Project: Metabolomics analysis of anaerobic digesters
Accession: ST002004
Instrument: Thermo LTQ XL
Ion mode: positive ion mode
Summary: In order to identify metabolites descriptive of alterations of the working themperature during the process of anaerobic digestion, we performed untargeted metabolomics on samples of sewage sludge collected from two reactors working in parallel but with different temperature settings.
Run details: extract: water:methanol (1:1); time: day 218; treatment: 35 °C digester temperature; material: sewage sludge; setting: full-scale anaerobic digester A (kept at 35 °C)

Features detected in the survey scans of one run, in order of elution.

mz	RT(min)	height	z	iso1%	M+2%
165.109	10.23	2.4e5	-	-	-
288.117	10.23	3.1e4	-	-	-
303.051	10.23	2.3e4	-	-	-
164.120	10.23	1.8e4	-	-	-
222.112	10.23	1.5e4	-	-	-
164.097	10.23	1.0e4	-	-	-
277.052	10.25	3.7e4	-	-	-
164.099	10.25	1.9e4	-	-	-
341.023	10.26	3.8e5	-	-	-
60.044	10.26	3.3e5	-	-	-
200.023	10.26	3.1e5	-	-	-
288.110	10.26	2.1e5	-	-	-
164.079	10.26	1.4e4	-	-	-
164.140	10.26	1.3e4	-	-	-
553.208	10.26	1.1e4	-	-	-
146.095	10.26	8.8e3	-	-	-
286.122	10.28	3.2e4	-	-	-
382.041	10.28	1.8e4	-	-	-
287.117	10.29	3.9e5	-	-	-
101.071	10.29	5.3e4	-	-	-
286.107	10.29	4.2e4	-	-	-
158.996	10.29	4.2e4	-	-	-
164.104	10.29	2.9e4	-	-	-
343.022	10.29	1.8e4	-	-	-
166.114	10.29	1.6e4	-	-	-
372.347	10.29	8.5e3	-	-	-
192.141	10.30	5.8e4	-	-	-
570.162	10.30	4.3e4	-	-	-
303.060	10.30	4.3e4	-	-	-
268.097	10.30	3.2e4	-	-	-
320.086	10.30	1.5e4	-	-	-
81.044	10.30	9.9e3	-	-	-
118.084	10.30	8.4e3	-	-	-
263.178	10.32	5.6e4	-	-	-
330.151	10.32	2.2e4	-	-	-
401.177	10.32	2.2e4	-	-	-
303.084	10.32	1.6e4	-	-	-
571.219	10.32	1.5e4	-	-	-
401.035	10.32	1.4e4	-	-	-
286.129	10.32	1.4e4	-	-	-
150.094	10.32	1.3e4	-	-	-
167.110	10.32	1.2e4	-	-	-
207.159	10.32	1.0e4	-	-	-
435.250	10.32	9.5e3	-	-	-
449.216	10.33	1.2e5	1	14	13
378.979	10.33	1.9e4	-	-	-
331.171	10.33	9.9e3	-	-	-
567.327	10.33	9.8e3	-	-	-
165.109	10.35	3.3e5	-	-	-
281.188	10.35	4.4e4	-	-	-
226.122	10.35	2.2e4	-	-	-
479.276	10.35	2.0e4	-	-	-
286.095	10.35	1.7e4	-	-	-
64.015	10.36	3.6e5	-	-	-
176.139	10.36	2.4e5	1	4	-
116.070	10.36	1.5e5	-	-	-
164.113	10.36	9.3e4	1	15	-
140.001	10.36	8.9e4	-	-	-
164.114	10.36	5.1e4	-	-	-
286.121	10.36	5.0e4	-	-	-
164.116	10.36	3.3e4	-	-	-
218.033	10.36	3.0e4	-	-	-
178.125	10.36	2.8e4	-	-	-
286.098	10.36	2.3e4	-	-	-
164.117	10.36	2.0e4	-	-	-
164.171	10.36	1.8e4	-	-	-
164.120	10.36	1.3e4	-	-	-
81.044	10.36	7.7e3	-	-	-
123.091	10.38	1.8e5	-	-	-
136.940	10.38	6.4e4	-	-	-
246.206	10.38	3.4e4	-	-	-
609.175	10.38	3.3e4	-	-	-
199.038	10.38	1.8e4	-	-	-
204.141	10.38	1.7e4	-	-	-
114.091	10.38	1.0e4	-	-	-
81.987	10.39	2.7e4	-	-	-
523.301	10.39	1.5e4	-	-	-
458.635	10.39	1.2e4	-	-	-
269.100	10.39	1.1e4	-	-	-
104.992	10.41	3.0e5	-	-	-
181.028	10.41	6.5e4	-	-	-
219.017	10.41	4.5e4	-	-	-
196.952	10.41	2.8e4	-	-	-
303.061	10.41	2.8e4	-	-	-
158.012	10.41	1.9e4	-	-	-
260.044	10.41	1.1e4	-	-	-
120.966	10.42	3.1e5	-	-	-
363.005	10.42	6.2e4	-	-	-
170.128	10.42	2.8e4	-	-	-
450.648	10.42	2.4e4	-	-	-
297.159	10.42	2.1e4	-	-	-
180.978	10.44	7.7e4	-	-	-
212.086	10.44	2.1e4	-	-	-
96.921	10.44	9.0e3	-	-	-
384.988	10.44	8.9e3	-	-	-
277.062	10.45	2.2e5	1	6	-
593.201	10.45	1.3e5	1	14	-
104.990	10.45	8.1e4	-	-	-
568.175	10.45	6.4e4	-	-	-
463.302	10.45	3.5e4	-	-	-
240.103	10.45	3.2e4	-	-	-
546.193	10.45	3.2e4	-	-	-
419.276	10.45	2.2e4	-	-	-
140.068	10.47	1.8e5	-	-	-
299.043	10.47	8.6e4	-	-	-
239.116	10.47	2.9e4	-	-	-
239.094	10.47	2.6e4	-	-	-
375.250	10.47	2.4e4	-	-	-
563.149	10.47	2.1e4	-	-	-
347.031	10.48	1.6e5	1	9	12
239.111	10.48	8.8e4	-	-	-
239.100	10.48	7.0e4	-	-	-
239.098	10.48	6.0e4	-	-	-
369.014	10.48	5.9e4	-	-	-
477.205	10.48	3.4e4	-	-	-
239.096	10.48	2.7e4	-	-	-
585.129	10.48	1.8e4	-	-	-
241.102	10.50	1.8e5	1	9	-
261.081	10.50	3.6e4	-	-	-
222.005	10.50	2.9e4	-	-	-
104.107	10.50	1.5e4	-	-	-
381.048	10.51	2.7e4	-	-	-
413.085	10.53	2.4e4	-	-	-
530.081	10.53	2.0e4	-	-	-
262.084	10.53	1.8e4	-	-	-
268.188	10.53	1.3e4	-	-	-
447.076	10.54	2.9e5	-	-	-
499.186	10.54	4.6e4	-	-	-
241.110	10.54	3.8e4	-	-	-
66.149	10.54	1.6e4	-	-	-
521.167	10.56	3.1e4	-	-	-
543.150	10.56	3.1e4	-	-	-
529.078	10.57	1.3e5	-	-	-
269.010	10.57	4.2e4	-	-	-
268.987	10.57	3.4e4	-	-	-
240.999	10.57	3.2e4	-	-	-
134.018	10.57	2.9e4	-	-	-
298.025	10.57	2.2e4	-	-	-
261.078	10.57	2.1e4	-	-	-
693.085	10.58	5.2e4	-	-	-
448.079	10.58	3.4e4	-	-	-
507.328	10.58	2.8e4	-	-	-
611.081	10.60	8.3e4	1	15	-
269.009	10.60	4.1e4	-	-	-
448.081	10.60	3.3e4	-	-	-
451.016	10.60	2.5e4	-	-	-
283.050	10.60	2.2e4	-	-	-
106.971	10.60	1.7e4	-	-	-
186.982	10.61	3.3e4	-	-	-
187.011	10.61	2.4e4	-	-	-
269.020	10.61	2.0e4	-	-	-
194.732	10.61	1.9e4	-	-	-
104.743	10.61	1.7e4	-	-	-
271.002	10.63	7.9e4	-	-	-
269.007	10.63	6.7e4	-	-	-
64.030	10.63	3.6e4	-	-	-
64.001	10.63	3.3e4	-	-	-
435.008	10.63	2.9e4	-	-	-
331.076	10.63	2.8e4	-	-	-
186.977	10.63	2.4e4	-	-	-
121.974	10.63	1.2e4	-	-	-
105.023	10.64	1.1e5	-	-	-
104.961	10.64	1.0e5	-	-	-
104.976	10.64	6.4e4	-	-	-
105.007	10.64	5.8e4	-	-	-
88.075	10.64	4.3e4	-	-	-
186.921	10.64	3.9e4	-	-	-
330.061	10.64	3.5e4	-	-	-
104.946	10.64	1.6e4	-	-	-
104.987	10.66	9.4e4	-	-	-
268.984	10.66	5.1e4	-	-	-
269.012	10.66	4.1e4	-	-	-
82.945	10.66	3.7e4	-	-	-
268.982	10.66	3.0e4	-	-	-
64.019	10.66	2.6e4	-	-	-
268.870	10.66	2.6e4	-	-	-
104.995	10.69	3.0e5	-	-	-
105.001	10.69	4.5e4	-	-	-
188.999	10.70	7.9e4	-	-	-
761.015	10.70	4.2e4	-	-	-
66.150	10.70	2.2e4	-	-	-
679.014	10.71	1.1e5	1	22	-
287.116	10.71	2.8e4	-	-	-
268.980	10.73	3.9e4	-	-	-
130.158	10.73	2.2e4	-	-	-
93.809	10.73	1.7e4	-	-	-
186.921	10.74	3.6e4	-	-	-
187.000	10.76	1.6e5	-	-	-
761.019	10.76	6.5e4	-	-	-
268.988	10.76	5.7e4	-	-	-
186.958	10.76	4.6e4	-	-	-
350.991	10.76	3.9e4	-	-	-
308.102	10.76	2.5e4	-	-	-
216.021	10.76	1.6e4	-	-	-
490.963	10.77	2.6e4	-	-	-
82.026	10.79	1.1e5	-	-	-
105.007	10.79	8.8e4	-	-	-
164.947	10.79	2.4e4	-	-	-
105.117	10.79	1.7e4	-	-	-
105.242	10.79	1.5e4	-	-	-
222.004	10.79	1.5e4	-	-	-
495.086	10.79	1.4e4	-	-	-
597.009	10.80	2.7e5	1	18	-
516.010	10.80	7.6e4	-	-	-
226.988	10.80	6.4e4	-	-	-
166.016	10.80	6.3e4	-	-	-
186.977	10.80	2.9e4	-	-	-
244.954	10.82	1.2e5	-	-	-
104.977	10.82	1.1e5	-	-	-
105.008	10.82	1.1e5	-	-	-
162.950	10.82	6.1e4	-	-	-
187.004	10.82	5.2e4	-	-	-
187.032	10.82	4.5e4	-	-	-
187.069	10.82	4.3e4	-	-	-
426.987	10.82	4.3e4	-	-	-
268.975	10.82	3.7e4	-	-	-
406.073	10.82	3.3e4	-	-	-
61.310	10.82	3.0e4	-	-	-
680.017	10.82	2.6e4	-	-	-
254.983	10.82	2.5e4	-	-	-
269.062	10.82	2.4e4	-	-	-
106.996	10.83	6.6e4	-	-	-
269.014	10.83	3.5e4	-	-	-
268.935	10.83	2.3e4	-	-	-
105.007	10.84	8.1e4	-	-	-
408.960	10.84	3.7e4	-	-	-
508.990	10.84	2.7e4	-	-	-
104.968	10.84	1.6e4	-	-	-
325.073	10.86	4.2e4	-	-	-
156.042	10.86	2.4e4	-	-	-
451.016	10.86	1.8e4	-	-	-
93.809	10.86	1.7e4	-	-	-
598.015	10.87	4.1e4	-	-	-
374.962	10.87	3.6e4	-	-	-
268.987	10.87	3.5e4	-	-	-
187.011	10.87	3.0e4	-	-	-
658.090	10.87	2.3e4	-	-	-
514.981	10.87	1.5e4	-	-	-
331.081	10.89	5.3e4	-	-	-
326.957	10.89	5.3e4	-	-	-
186.958	10.89	3.4e4	-	-	-
65.012	10.89	3.0e4	-	-	-
414.077	10.89	1.9e4	-	-	-
164.920	10.90	2.4e5	-	-	-
142.938	10.90	2.1e5	-	-	-
246.923	10.90	1.6e5	-	-	-
328.926	10.90	1.1e5	-	-	-
410.930	10.90	6.4e4	-	-	-
82.945	10.90	4.0e4	-	-	-
134.117	10.90	2.5e4	-	-	-
121.974	10.90	2.2e4	-	-	-
62.981	10.92	3.3e4	-	-	-
594.203	10.95	4.2e4	-	-	-
574.935	10.95	2.1e4	-	-	-
173.788	10.95	1.9e4	-	-	-
62.060	10.95	1.6e4	-	-	-
258.131	10.96	7.6e4	-	-	-
88.075	10.97	6.7e4	-	-	-
451.647	10.97	1.1e4	-	-	-
495.087	10.99	3.4e4	-	-	-
492.931	10.99	3.2e4	-	-	-
413.084	10.99	2.9e4	-	-	-
165.009	10.99	2.4e4	-	-	-
81.988	10.99	2.2e4	-	-	-
490.962	10.99	1.9e4	-	-	-
128.953	11.00	3.5e4	-	-	-
350.994	11.00	2.9e4	-	-	-
268.986	11.00	2.6e4	-	-	-
369.014	11.00	2.3e4	-	-	-
351.009	11.00	2.1e4	-	-	-
74.096	11.02	3.4e4	-	-	-
186.978	11.03	2.8e4	-	-	-
187.013	11.03	2.4e4	-	-	-
392.095	11.03	2.2e4	-	-	-
120.519	11.03	1.5e4	-	-	-
105.007	11.05	5.3e4	-	-	-
80.948	11.06	1.5e5	-	-	-
331.080	11.06	4.6e4	-	-	-
658.090	11.06	2.5e4	-	-	-
198.185	11.06	1.6e4	-	-	-
186.989	11.08	8.4e4	-	-	-
82.945	11.08	5.3e4	-	-	-
269.012	11.08	2.4e4	-	-	-
453.083	11.08	2.2e4	-	-	-
268.973	11.11	1.7e4	-	-	-
311.095	11.11	1.5e4	-	-	-
331.080	11.12	5.2e4	-	-	-
494.083	11.13	1.2e5	-	-	-
292.959	11.13	5.1e4	-	-	-
576.086	11.13	4.3e4	-	-	-
286.118	11.13	4.3e4	-	-	-
443.629	11.13	2.8e4	-	-	-
391.103	11.13	2.5e4	-	-	-
287.116	11.15	8.9e4	-	-	-
268.993	11.15	6.7e4	-	-	-
308.089	11.15	3.4e4	-	-	-
123.091	11.15	1.7e4	-	-	-
165.009	11.16	2.3e4	-	-	-
106.971	11.16	1.7e4	-	-	-
90.976	11.16	1.5e4	-	-	-
128.953	11.18	4.7e4	-	-	-
64.030	11.18	2.6e4	-	-	-
64.019	11.18	1.4e4	-	-	-
105.011	11.18	1.3e4	-	-	-
332.074	11.19	4.8e4	-	-	-
451.151	11.19	3.1e4	-	-	-
615.184	11.19	3.0e4	-	-	-
287.116	11.21	9.8e4	-	-	-
82.945	11.21	4.4e4	-	-	-
246.951	11.21	4.3e4	-	-	-
325.073	11.21	3.7e4	-	-	-
483.621	11.21	2.0e4	-	-	-
464.126	11.21	1.7e4	-	-	-
104.980	11.21	1.5e4	-	-	-
268.979	11.22	2.1e4	-	-	-
164.029	11.22	2.1e4	-	-	-
432.980	11.22	1.3e4	-	-	-
187.003	11.25	3.9e4	-	-	-
330.067	11.25	1.0e4	-	-	-
308.090	11.27	2.4e4	-	-	-
551.354	11.27	2.0e4	-	-	-
367.978	11.27	1.8e4	-	-	-
136.940	11.29	2.7e4	-	-	-
93.809	11.29	1.4e4	-	-	-
331.081	11.31	5.9e4	-	-	-
186.976	11.31	2.3e4	-	-	-
330.059	11.31	1.7e4	-	-	-
580.255	11.31	1.4e4	-	-	-
60.044	11.32	3.4e5	-	-	-
450.648	11.32	5.3e4	-	-	-
595.197	11.32	2.4e4	-	-	-
286.106	11.32	2.2e4	-	-	-
452.637	11.32	1.6e4	-	-	-
453.585	11.32	1.4e4	-	-	-
496.079	11.32	1.3e4	-	-	-
268.099	11.34	2.7e4	-	-	-
612.983	11.34	1.7e4	-	-	-
287.116	11.35	1.3e5	-	-	-
450.650	11.35	6.5e4	-	-	-
325.073	11.35	5.2e4	-	-	-
479.277	11.35	1.6e4	-	-	-
286.120	11.37	2.1e4	-	-	-
261.144	11.37	1.0e4	-	-	-
308.089	11.38	4.1e4	-	-	-
187.003	11.38	2.9e4	-	-	-
308.087	11.38	2.8e4	-	-	-
173.788	11.38	2.1e4	-	-	-
419.277	11.38	2.0e4	-	-	-
491.610	11.38	1.9e4	-	-	-
451.648	11.38	1.7e4	-	-	-
64.022	11.38	1.3e4	-	-	-
104.977	11.40	2.7e4	-	-	-
180.894	11.40	1.4e4	-	-	-
80.992	11.40	1.2e4	-	-	-
412.080	11.41	2.4e5	-	-	-
289.113	11.41	1.4e4	-	-	-
201.026	11.41	1.3e4	-	-	-
326.065	11.43	5.4e4	-	-	-
530.980	11.43	2.9e4	-	-	-
114.091	11.43	1.3e4	-	-	-
366.975	11.44	1.5e5	-	-	-
344.984	11.44	1.0e5	-	-	-
448.978	11.44	5.4e4	-	-	-
106.971	11.44	3.5e4	-	-	-
463.626	11.44	3.5e4	-	-	-
203.972	11.44	2.4e4	-	-	-
453.082	11.44	2.3e4	-	-	-
495.085	11.44	2.1e4	-	-	-
121.974	11.44	2.1e4	-	-	-
392.095	11.44	1.8e4	-	-	-
460.621	11.44	1.8e4	-	-	-
308.933	11.44	1.5e4	-	-	-
186.975	11.44	1.5e4	-	-	-
268.977	11.44	1.2e4	-	-	-
101.071	11.45	1.8e4	-	-	-
390.099	11.47	2.2e5	-	-	-
308.088	11.47	3.4e4	-	-	-
278.955	11.47	2.6e4	-	-	-
121.969	11.47	2.5e4	-	-	-
120.964	11.47	2.1e4	-	-	-
508.989	11.47	2.1e4	-	-	-
118.086	11.47	1.4e4	-	-	-
464.952	11.47	1.3e4	-	-	-
444.626	11.47	1.2e4	-	-	-
262.981	11.48	1.0e5	-	-	-
106.971	11.48	1.6e4	-	-	-
268.188	11.48	1.2e4	-	-	-
483.622	11.50	3.1e4	-	-	-
371.079	11.51	1.5e4	-	-	-
82.945	11.53	3.1e4	-	-	-
271.002	11.53	2.0e4	-	-	-
98.918	11.53	1.5e4	-	-	-
309.098	11.54	2.3e5	-	-	-
204.967	11.54	5.2e4	-	-	-
453.136	11.54	1.7e4	-	-	-
121.974	11.56	1.5e4	-	-	-
286.970	11.57	3.3e4	-	-	-
459.137	11.57	2.0e4	2	69	-
194.731	11.57	1.1e4	-	-	-
463.626	11.59	3.7e4	-	-	-
